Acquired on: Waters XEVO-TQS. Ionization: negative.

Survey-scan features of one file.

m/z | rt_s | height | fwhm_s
458.959 | 508 | 1.3e8 | 18
459.535 | 508 | 1.2e8 | 18
459.599 | 508 | 1.2e8 | 18
458.895 | 508 | 1.0e8 | 18
458.830 | 508 | 8.1e7 | 18
459.663 | 508 | 7.9e7 | 18
459.727 | 508 | 7.8e7 | 12
460.303 | 508 | 6.5e7 | 12
460.239 | 508 | 6.5e7 | 18
460.111 | 508 | 6.1e7 | 16
460.431 | 508 | 6.1e7 | 16
459.855 | 508 | 6.0e7 | 18
460.367 | 508 | 5.9e7 | 18
460.175 | 508 | 5.7e7 | 18
459.791 | 508 | 5.7e7 | 18
459.919 | 508 | 5.3e7 | 18
458.766 | 508 | 5.2e7 | 18
459.983 | 508 | 5.1e7 | 18
460.047 | 508 | 5.1e7 | 18
460.495 | 508 | 4.8e7 | 18
460.559 | 508 | 4.6e7 | 14
155.711 | 508 | 4.1e7 | 82
155.775 | 508 | 3.9e7 | 106
460.623 | 508 | 3.7e7 | 18
155.583 | 508 | 3.7e7 | 108
157.568 | 508 | 3.2e7 | 108
460.687 | 508 | 3.0e7 | 16
158.080 | 508 | 2.7e7 | 92
460.751 | 508 | 2.4e7 | 14
158.144 | 508 | 2.3e7 | 98
247.857 | 508 | 1.7e7 | 86
461.391 | 508 | 1.6e7 | 14
257.782 | 508 | 1.6e7 | 18
158.208 | 508 | 1.6e7 | 94
460.879 | 508 | 1.5e7 | 14
257.718 | 508 | 1.5e7 | 41
409.915 | 508 | 1.5e7 | 51
257.590 | 508 | 1.5e7 | 16
461.071 | 508 | 1.4e7 | 14
460.943 | 508 | 1.4e7 | 16
461.263 | 508 | 1.4e7 | 16
461.455 | 508 | 1.4e7 | 16
461.327 | 508 | 1.3e7 | 16
257.462 | 508 | 1.3e7 | 39
257.910 | 508 | 1.3e7 | 39
257.974 | 508 | 1.2e7 | 73
461.520 | 508 | 1.2e7 | 12
461.007 | 508 | 1.2e7 | 14
461.199 | 508 | 1.1e7 | 16
226.918 | 508 | 1.1e7 | 96
461.135 | 508 | 1.1e7 | 18
258.038 | 508 | 1.1e7 | 16
159.809 | 508 | 1.1e7 | 86
155.839 | 510 | 3.8e7 | 94
155.518 | 510 | 3.5e7 | 98
156.159 | 510 | 2.6e7 | 86
253.556 | 510 | 1.6e7 | 31
247.665 | 510 | 1.5e7 | 82
257.526 | 510 | 1.2e7 | 49
249.714 | 510 | 1.0e7 | 73
155.647 | 512 | 3.9e7 | 110
157.888 | 512 | 3.2e7 | 102
157.952 | 512 | 3.0e7 | 108
157.440 | 512 | 2.9e7 | 92
157.504 | 512 | 2.8e7 | 98
146.745 | 512 | 1.3e7 | 73
159.873 | 512 | 1.3e7 | 67
410.491 | 512 | 1.0e7 | 49
341.022 | 512 | 1.0e7 | 51
156.095 | 514 | 3.0e7 | 108
157.760 | 514 | 2.9e7 | 102
155.390 | 514 | 2.6e7 | 110
157.376 | 514 | 2.2e7 | 108
253.428 | 514 | 1.3e7 | 71
159.745 | 514 | 1.3e7 | 61
157.696 | 516 | 3.3e7 | 92
157.632 | 516 | 3.2e7 | 92
410.363 | 516 | 1.2e7 | 51
159.681 | 516 | 1.1e7 | 82
155.967 | 518 | 3.4e7 | 108
395.958 | 518 | 1.1e7 | 51
160.001 | 520 | 1.2e7 | 75
409.723 | 520 | 1.0e7 | 51
168.582 | 522 | 3.7e7 | 65
340.126 | 522 | 2.3e7 | 47
409.851 | 522 | 1.4e7 | 53
396.150 | 522 | 1.3e7 | 45
325.207 | 524 | 1.3e8 | 53
325.015 | 524 | 1.3e8 | 53
168.838 | 524 | 4.4e7 | 63
169.030 | 524 | 4.3e7 | 65
168.966 | 524 | 4.2e7 | 63
168.710 | 524 | 4.2e7 | 65
168.902 | 524 | 4.2e7 | 65
312.465 | 524 | 2.6e7 | 49
169.351 | 524 | 2.0e7 | 53
326.615 | 524 | 1.6e7 | 49
410.235 | 524 | 1.6e7 | 51
396.278 | 524 | 1.3e7 | 53
326.743 | 524 | 1.3e7 | 51
338.589 | 524 | 1.2e7 | 51
325.143 | 526 | 1.3e8 | 53
324.951 | 526 | 1.3e8 | 51
339.805 | 526 | 2.0e7 | 49
297.738 | 526 | 1.2e7 | 49
298.122 | 526 | 1.1e7 | 47
325.079 | 528 | 1.3e8 | 53
325.335 | 528 | 1.3e8 | 51
61.571 | 528 | 4.2e7 | 49
169.158 | 528 | 3.8e7 | 65
168.454 | 528 | 2.8e7 | 59
410.299 | 528 | 1.5e7 | 53
312.977 | 528 | 1.3e7 | 53
396.022 | 528 | 1.2e7 | 51
297.994 | 528 | 1.2e7 | 49
396.214 | 528 | 1.2e7 | 53
297.930 | 528 | 1.1e7 | 47
325.271 | 530 | 1.3e8 | 53
326.359 | 530 | 3.7e7 | 49
312.145 | 530 | 3.5e7 | 47
326.487 | 530 | 3.4e7 | 47
311.953 | 530 | 2.9e7 | 47
339.933 | 530 | 2.0e7 | 49
297.610 | 530 | 1.4e7 | 51
410.043 | 530 | 1.4e7 | 53
326.807 | 530 | 1.3e7 | 47
327.448 | 530 | 1.2e7 | 49
298.250 | 530 | 1.2e7 | 45
169.415 | 530 | 1.2e7 | 57
312.849 | 530 | 1.1e7 | 51
396.342 | 530 | 1.0e7 | 55
136.051 | 530 | 9.9e6 | 39
310.608 | 532 | 5.0e7 | 49
169.094 | 532 | 4.0e7 | 67
311.632 | 532 | 3.9e7 | 47
339.677 | 532 | 2.5e7 | 51
340.189 | 532 | 2.2e7 | 47
339.741 | 532 | 2.0e7 | 49
339.869 | 532 | 1.8e7 | 49
327.128 | 532 | 1.5e7 | 49
410.171 | 532 | 1.5e7 | 53
327.320 | 532 | 1.3e7 | 51
312.657 | 532 | 1.3e7 | 51
224.549 | 532 | 1.2e7 | 82
159.617 | 532 | 1.0e7 | 82
324.887 | 534 | 1.3e8 | 49
324.759 | 534 | 1.1e8 | 49
61.891 | 534 | 6.2e7 | 49
324.630 | 534 | 6.0e7 | 49
61.763 | 534 | 5.1e7 | 49
168.774 | 534 | 4.2e7 | 63
325.847 | 534 | 3.6e7 | 47
311.697 | 534 | 3.2e7 | 49
311.761 | 534 | 3.0e7 | 47
158.016 | 534 | 2.8e7 | 104
169.287 | 534 | 2.7e7 | 67
297.546 | 534 | 2.0e7 | 49
324.566 | 534 | 1.8e7 | 49
340.510 | 534 | 1.6e7 | 49
247.409 | 534 | 1.4e7 | 80
249.778 | 534 | 1.0e7 | 84
325.143 | 536 | 1.3e8 | 53
325.079 | 536 | 1.3e8 | 53
325.015 | 536 | 1.3e8 | 53
311.312 | 536 | 1.3e8 | 49
311.248 | 536 | 1.3e8 | 49
311.184 | 536 | 1.3e8 | 51
311.120 | 536 | 1.3e8 | 49
311.056 | 536 | 1.3e8 | 49
310.864 | 536 | 1.3e8 | 47
311.440 | 536 | 1.2e8 | 47
339.101 | 536 | 9.6e7 | 49
339.293 | 536 | 9.5e7 | 49
339.165 | 536 | 9.4e7 | 49
339.357 | 536 | 8.5e7 | 49
61.955 | 536 | 6.8e7 | 47
338.781 | 536 | 6.4e7 | 47
297.226 | 536 | 5.7e7 | 47
339.549 | 536 | 5.4e7 | 47
297.290 | 536 | 5.2e7 | 49
297.354 | 536 | 4.8e7 | 49
168.646 | 536 | 3.9e7 | 67
297.482 | 536 | 3.6e7 | 49
168.518 | 536 | 3.4e7 | 65
312.209 | 536 | 3.3e7 | 47
340.318 | 536 | 2.3e7 | 49
340.061 | 536 | 2.2e7 | 49
340.254 | 536 | 2.2e7 | 47
339.997 | 536 | 2.0e7 | 51
312.529 | 536 | 2.0e7 | 45
327.064 | 536 | 1.7e7 | 51
296.585 | 536 | 1.7e7 | 47
248.049 | 536 | 1.5e7 | 82
313.105 | 536 | 1.5e7 | 51
326.679 | 536 | 1.4e7 | 49
312.593 | 536 | 1.4e7 | 49
313.041 | 536 | 1.4e7 | 49
396.086 | 536 | 1.2e7 | 45
247.345 | 536 | 1.2e7 | 82
340.574 | 536 | 1.2e7 | 49
224.485 | 536 | 1.1e7 | 112
312.785 | 536 | 1.1e7 | 49
325.399 | 538 | 1.3e8 | 49
311.376 | 538 | 1.3e8 | 49
324.823 | 538 | 1.3e8 | 49
325.463 | 538 | 1.3e8 | 49
310.800 | 538 | 1.2e8 | 47
325.527 | 538 | 1.1e8 | 47
324.695 | 538 | 9.8e7 | 49
311.504 | 538 | 9.6e7 | 47
339.037 | 538 | 9.3e7 | 49
338.973 | 538 | 9.2e7 | 47
338.909 | 538 | 8.5e7 | 49
339.421 | 538 | 7.8e7 | 49
325.591 | 538 | 7.4e7 | 47
311.568 | 538 | 6.6e7 | 47
297.162 | 538 | 5.7e7 | 49
338.717 | 538 | 5.0e7 | 49
325.655 | 538 | 4.9e7 | 47
326.103 | 538 | 4.4e7 | 47
326.295 | 538 | 4.3e7 | 47
326.167 | 538 | 4.2e7 | 49
326.039 | 538 | 4.0e7 | 47
325.719 | 538 | 3.9e7 | 47
296.713 | 538 | 3.6e7 | 49
326.423 | 538 | 3.4e7 | 49
338.653 | 538 | 3.2e7 | 49
312.401 | 538 | 2.9e7 | 47
313.425 | 538 | 1.6e7 | 43
313.297 | 538 | 1.6e7 | 47
409.787 | 538 | 1.5e7 | 47
313.169 | 538 | 1.5e7 | 49
327.384 | 538 | 1.4e7 | 47
313.361 | 538 | 1.3e7 | 49
297.674 | 538 | 1.2e7 | 49
395.893 | 538 | 1.2e7 | 51
340.638 | 538 | 1.1e7 | 39
297.866 | 538 | 9.9e6 | 49
126.765 | 538 | 9.8e6 | 35
325.335 | 540 | 1.3e8 | 51
310.992 | 540 | 1.3e8 | 49
310.928 | 540 | 1.3e8 | 49
310.736 | 540 | 9.7e7 | 49
339.229 | 540 | 9.7e7 | 49
338.845 | 540 | 7.2e7 | 49
339.485 | 540 | 7.1e7 | 49
62.019 | 540 | 6.1e7 | 47
61.827 | 540 | 5.9e7 | 49
62.147 | 540 | 5.4e7 | 47
296.906 | 540 | 5.3e7 | 47
296.970 | 540 | 5.2e7 | 49
326.231 | 540 | 4.0e7 | 49
325.975 | 540 | 3.9e7 | 49
325.911 | 540 | 3.6e7 | 49
325.783 | 540 | 3.5e7 | 47
169.222 | 540 | 3.4e7 | 57
296.649 | 540 | 2.9e7 | 47
311.825 | 540 | 2.7e7 | 47
326.551 | 540 | 2.5e7 | 47
340.382 | 540 | 2.1e7 | 49
340.446 | 540 | 1.7e7 | 49
247.921 | 540 | 1.6e7 | 90
410.107 | 540 | 1.6e7 | 55
327.192 | 540 | 1.5e7 | 47
310.544 | 540 | 1.4e7 | 49
326.871 | 540 | 1.4e7 | 49
248.113 | 540 | 1.1e7 | 71
168.390 | 540 | 9.9e6 | 57
310.672 | 542 | 8.2e7 | 49
297.034 | 542 | 6.0e7 | 47
297.098 | 542 | 6.0e7 | 47
62.083 | 542 | 5.7e7 | 47
296.841 | 542 | 4.9e7 | 47
61.699 | 542 | 4.9e7 | 49
61.635 | 542 | 4.6e7 | 47
297.418 | 542 | 4.4e7 | 49
296.777 | 542 | 4.4e7 | 47
62.211 | 542 | 4.1e7 | 49
339.613 | 542 | 3.6e7 | 45
312.017 | 542 | 3.5e7 | 47
61.507 | 542 | 3.4e7 | 49
312.081 | 542 | 3.3e7 | 49
62.275 | 542 | 3.1e7 | 47
311.889 | 542 | 2.9e7 | 47
61.443 | 542 | 2.1e7 | 49
247.729 | 542 | 1.8e7 | 90
247.793 | 542 | 1.6e7 | 82
327.256 | 542 | 1.4e7 | 49
327.000 | 542 | 1.4e7 | 49
226.662 | 542 | 1.2e7 | 110
312.721 | 542 | 1.2e7 | 53
395.829 | 542 | 1.1e7 | 51
298.186 | 542 | 1.1e7 | 43
410.427 | 542 | 1.0e7 | 53
249.970 | 542 | 1.0e7 | 75
298.378 | 542 | 1.0e7 | 51
62.339 | 542 | 1.0e7 | 43
297.802 | 542 | 9.8e6 | 49
312.273 | 544 | 3.3e7 | 47
312.337 | 544 | 3.0e7 | 47
326.936 | 544 | 1.7e7 | 49
313.233 | 544 | 1.4e7 | 51
312.913 | 544 | 1.4e7 | 51
409.979 | 544 | 1.4e7 | 53
298.058 | 544 | 1.0e7 | 47
298.314 | 544 | 1.0e7 | 41
699.231 | 547 | 2.5e7 | 12
699.167 | 547 | 2.0e7 | 16
699.359 | 547 | 2.0e7 | 14
699.295 | 547 | 1.9e7 | 14
699.039 | 547 | 1.6e7 | 12
699.615 | 547 | 1.5e7 | 14
699.743 | 547 | 1.3e7 | 12
700.319 | 547 | 1.2e7 | 12
700.255 | 547 | 1.2e7 | 10
700.191 | 547 | 1.1e7 | 12
700.448 | 547 | 1.1e7 | 14
700.063 | 547 | 1.0e7 | 12
700.512 | 547 | 9.9e6 | 12
700.640 | 547 | 9.8e6 | 12
699.423 | 549 | 1.7e7 | 14
699.487 | 549 | 1.6e7 | 12
699.551 | 549 | 1.6e7 | 14
699.103 | 549 | 1.5e7 | 14
699.679 | 549 | 1.3e7 | 12
698.975 | 549 | 1.1e7 | 14
164.868 | 553 | 2.5e7 | 8
164.932 | 553 | 2.4e7 | 8
164.740 | 553 | 2.3e7 | 8
164.804 | 553 | 2.3e7 | 8
164.676 | 553 | 2.2e7 | 8
165.060 | 553 | 2.2e7 | 8
164.612 | 553 | 2.0e7 | 12
165.124 | 553 | 2.0e7 | 8
164.484 | 553 | 2.0e7 | 6
164.996 | 553 | 1.9e7 | 10
164.548 | 553 | 1.9e7 | 10
167.045 | 553 | 1.8e7 | 8
166.725 | 553 | 1.8e7 | 8
166.981 | 553 | 1.8e7 | 8
166.533 | 553 | 1.7e7 | 8
167.109 | 553 | 1.7e7 | 8
166.661 | 553 | 1.7e7 | 10
166.597 | 553 | 1.7e7 | 8
166.789 | 553 | 1.7e7 | 8
166.917 | 553 | 1.6e7 | 8
165.188 | 553 | 1.5e7 | 8
164.420 | 553 | 1.4e7 | 6
166.853 | 553 | 1.3e7 | 8
165.252 | 553 | 1.0e7 | 8
264.954 | 555 | 3.0e7 | 8
264.826 | 555 | 3.0e7 | 8
264.698 | 555 | 2.9e7 | 8
265.018 | 555 | 2.9e7 | 12
265.082 | 555 | 2.2e7 | 8
265.146 | 555 | 1.9e7 | 14
253.620 | 555 | 1.5e7 | 77
223.973 | 555 | 1.3e7 | 8
265.210 | 555 | 1.3e7 | 35
223.845 | 555 | 1.1e7 | 12
221.988 | 555 | 1.1e7 | 8
223.653 | 555 | 1.0e7 | 8
232.681 | 559 | 5.6e7 | 14
232.809 | 559 | 4.7e7 | 14
232.874 | 559 | 4.5e7 | 14
134.642 | 559 | 4.2e7 | 10
134.898 | 559 | 4.0e7 | 12
234.474 | 559 | 3.5e7 | 16
234.859 | 559 | 3.5e7 | 14
134.578 | 559 | 3.3e7 | 18
135.090 | 559 | 3.3e7 | 12
230.696 | 559 | 2.6e7 | 16
230.888 | 559 | 2.5e7 | 16
230.760 | 559 | 2.5e7 | 16
230.632 | 559 | 2.4e7 | 14
230.568 | 559 | 2.3e7 | 14
233.130 | 559 | 2.2e7 | 16
230.504 | 559 | 2.1e7 | 16
132.401 | 559 | 2.1e7 | 12
135.154 | 559 | 2.1e7 | 12
134.322 | 559 | 1.8e7 | 12
136.883 | 559 | 1.6e7 | 12
136.755 | 559 | 1.6e7 | 20
231.081 | 559 | 1.5e7 | 16
132.337 | 559 | 1.4e7 | 14
257.654 | 559 | 1.4e7 | 35
257.398 | 559 | 1.3e7 | 27
136.627 | 559 | 1.3e7 | 12
136.371 | 559 | 1.0e7 | 14
230.248 | 559 | 9.9e6 | 16
174.858 | 561 | 7.8e7 | 8
174.922 | 561 | 7.5e7 | 6
174.986 | 561 | 7.4e7 | 8
174.794 | 561 | 7.3e7 | 8
174.730 | 561 | 6.9e7 | 6
175.050 | 561 | 6.8e7 | 10
175.178 | 561 | 6.6e7 | 8
174.666 | 561 | 6.6e7 | 6
174.538 | 561 | 6.3e7 | 6
175.114 | 561 | 6.2e7 | 10
